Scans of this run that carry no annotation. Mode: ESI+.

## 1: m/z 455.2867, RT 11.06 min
m/z,Intensität
453.318,100.0
413.268,97.5
246.103,93.7
290.143,86.1
453.226,86.1
452.375,84.9
161.901,74.7
257.937,73.5
63.064,69.6
151.196,69.6

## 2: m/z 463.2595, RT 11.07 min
m/z,Intensität
393.199,100.0
149.026,86.2
419.311,61.7
239.153,55.3
135.003,54.3
226.944,53.2
196.994,52.1
271.008,52.1
461.209,52.1
142.937,51.1

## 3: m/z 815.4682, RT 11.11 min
m/z,Intensität
456.318,100.0
455.321,79.8
678.892,66.3
135.007,56.7
777.173,56.7
270.978,54.8
429.216,54.8
432.893,53.9
245.007,51.9
748.502,51.9

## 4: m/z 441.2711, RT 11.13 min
m/z,Intensität
438.240,100.0
439.334,73.8
275.104,61.5
226.952,58.4
271.090,46.9
406.222,46.2
333.204,45.4
225.779,44.6
351.205,43.1
326.867,42.3

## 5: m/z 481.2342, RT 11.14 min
m/z,Intensität
441.296,100.0
465.378,33.8
479.244,27.9
264.740,25.8
208.100,24.5
198.225,23.6
405.404,23.6
278.100,22.8
233.258,21.5
169.083,20.7

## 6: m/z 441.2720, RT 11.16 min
m/z,Intensität
438.240,100.0
392.166,59.3
302.164,50.9
175.145,49.1
252.242,48.1
397.229,48.1
439.181,46.3
200.166,45.4
212.796,43.5
219.209,43.5

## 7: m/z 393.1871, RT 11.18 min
m/z,Intensität
391.195,100.0
209.105,96.2
191.078,94.4
123.118,92.5
226.956,92.5
221.939,90.6
58.919,86.8
329.199,86.8
223.079,83.0
347.794,77.4

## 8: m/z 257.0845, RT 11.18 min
m/z,Intensität
175.064,100.0
240.151,72.4
255.145,54.5
130.878,53.6
146.063,53.6
77.993,50.9
158.081,50.0
155.061,47.3
133.091,46.4
188.068,46.4

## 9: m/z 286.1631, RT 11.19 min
m/z,Intensität
186.054,100.0
175.062,64.2
188.071,54.5
194.109,27.9
253.188,27.4
160.071,25.2
249.296,25.2
243.288,24.8
187.057,23.9
268.270,23.0

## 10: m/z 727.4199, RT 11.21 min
m/z,Intensität
685.433,100.0
686.439,66.4
589.514,23.9
725.822,22.3
687.432,21.2
725.451,18.3
590.520,16.7
660.642,16.7
723.849,16.7
441.302,16.1

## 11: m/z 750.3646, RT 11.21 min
m/z,Intensität
709.380,100.0
711.374,78.4
710.384,70.8
712.376,23.7
748.553,23.6
683.435,14.3
710.440,8.7
589.520,8.1
713.379,7.6
617.224,7.3

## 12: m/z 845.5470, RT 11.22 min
m/z,Intensität
843.560,100.0
423.343,86.1
228.200,78.7
843.508,77.6
842.539,66.0
774.485,64.9
760.133,63.8
401.938,60.6
371.157,59.6
656.419,58.5

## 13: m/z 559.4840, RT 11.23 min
m/z,Intensität
226.951,100.0
556.306,87.6
557.486,80.9
557.538,74.2
279.199,69.7
557.316,66.3
105.071,64.1
518.411,62.9
198.149,60.7
193.016,57.3

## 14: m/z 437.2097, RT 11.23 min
m/z,Intensität
435.379,100.0
435.215,69.5
410.423,68.1
151.032,66.7
363.102,66.7
369.304,65.3
434.199,63.9
276.175,62.5
378.813,62.5
232.893,61.1

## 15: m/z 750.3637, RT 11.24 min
m/z,Intensität
709.377,100.0
710.379,58.9
711.378,41.7
712.388,19.8
748.554,15.0
693.347,12.5
694.338,10.1
260.165,7.0
737.673,6.7
746.592,5.4

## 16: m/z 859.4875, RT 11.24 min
m/z,Intensität
158.963,100.0
226.945,88.6
246.102,85.2
441.295,78.4
857.481,67.1
473.006,61.4
443.313,59.1
764.512,59.1
253.131,58.0
329.087,58.0

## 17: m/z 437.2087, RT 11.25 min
m/z,Intensität
435.224,100.0
423.216,96.8
202.161,93.7
165.011,92.1
380.702,92.1
434.734,88.9
420.212,85.7
426.977,85.7
296.334,76.2
149.036,74.6

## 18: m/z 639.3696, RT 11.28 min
m/z,Intensität
570.326,100.0
637.418,81.1
424.154,75.7
417.270,73.0
636.499,73.0
123.119,68.9
311.292,68.9
636.029,67.6
80.067,64.9
133.148,64.9

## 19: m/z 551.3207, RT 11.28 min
m/z,Intensität
549.295,100.0
129.992,94.3
549.334,60.0
188.097,57.1
481.260,56.2
184.894,53.3
509.387,48.6
216.092,47.6
380.179,47.6
548.334,47.6

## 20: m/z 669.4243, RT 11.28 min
m/z,Intensität
667.403,100.0
665.535,35.7
128.957,31.4
311.294,29.5
270.319,23.6
460.772,23.6
283.261,23.3
214.163,21.7
239.151,21.3
533.458,20.9

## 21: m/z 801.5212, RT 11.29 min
m/z,Intensität
136.112,100.0
733.459,83.7
226.946,78.0
732.460,70.7
799.476,56.9
217.161,49.6
167.989,46.3
270.973,41.4
589.454,41.4
765.985,41.4

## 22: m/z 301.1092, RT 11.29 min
m/z,Intensität
299.112,100.0
283.173,77.4
299.238,69.9
145.029,68.8
146.068,66.6
265.106,66.6
299.150,61.3
147.058,54.9
299.297,54.9
245.095,48.4

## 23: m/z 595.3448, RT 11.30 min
m/z,Intensität
592.433,100.0
311.298,95.3
474.331,75.0
592.518,71.5
357.220,61.9
460.141,61.9
548.339,59.5
142.059,57.2
362.933,57.2
132.074,56.0

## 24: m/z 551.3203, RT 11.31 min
m/z,Intensität
548.398,100.0
482.266,46.1
465.240,44.4
215.089,43.3
481.260,42.7
549.337,33.2
549.449,33.2
541.993,31.5
549.392,30.9
270.741,30.3

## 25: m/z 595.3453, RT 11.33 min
m/z,Intensität
525.283,100.0
526.282,44.0
362.928,43.4
217.113,41.5
372.923,39.0
129.989,35.9
349.923,35.9
218.929,34.0
509.264,34.0
593.347,32.7

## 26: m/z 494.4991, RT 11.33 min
m/z,Intensität
226.953,100.0
455.307,74.5
242.250,58.8
492.298,58.8
491.209,45.1
256.271,41.2
363.709,36.0
192.146,34.0
463.281,34.0
234.106,33.3

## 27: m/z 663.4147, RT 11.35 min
m/z,Intensität
495.266,100.0
439.202,52.9
607.392,32.8
496.271,31.8
440.207,24.1
383.143,21.3
608.384,19.0
551.327,18.9
521.453,16.4
497.274,13.4

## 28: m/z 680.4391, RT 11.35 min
m/z,Intensität
663.453,100.0
495.264,98.8
664.456,44.3
551.326,33.2
496.268,23.8
439.204,23.5
607.394,14.4
665.461,7.7
608.401,6.7
677.577,6.6

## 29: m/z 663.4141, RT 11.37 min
m/z,Intensität
495.264,100.0
439.203,78.8
496.267,54.9
607.390,38.4
608.389,37.4
440.204,32.3
551.325,30.8
383.137,27.5
521.459,22.2
552.336,15.2

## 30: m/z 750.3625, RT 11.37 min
m/z,Intensität
709.380,100.0
711.380,60.9
710.383,48.7
712.383,19.3
713.382,4.7
685.431,4.5
693.353,4.2
748.558,4.2
686.437,3.3
694.357,3.1

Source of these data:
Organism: Pseudomonas
Mass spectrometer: maXis
Preparation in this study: Bacterial cultures extracted with ethyl acetate or methanol; LC-MS on a maXis qTOF.
Extract: methanol
Study: Pseudomonas Isolates HumanLung CF
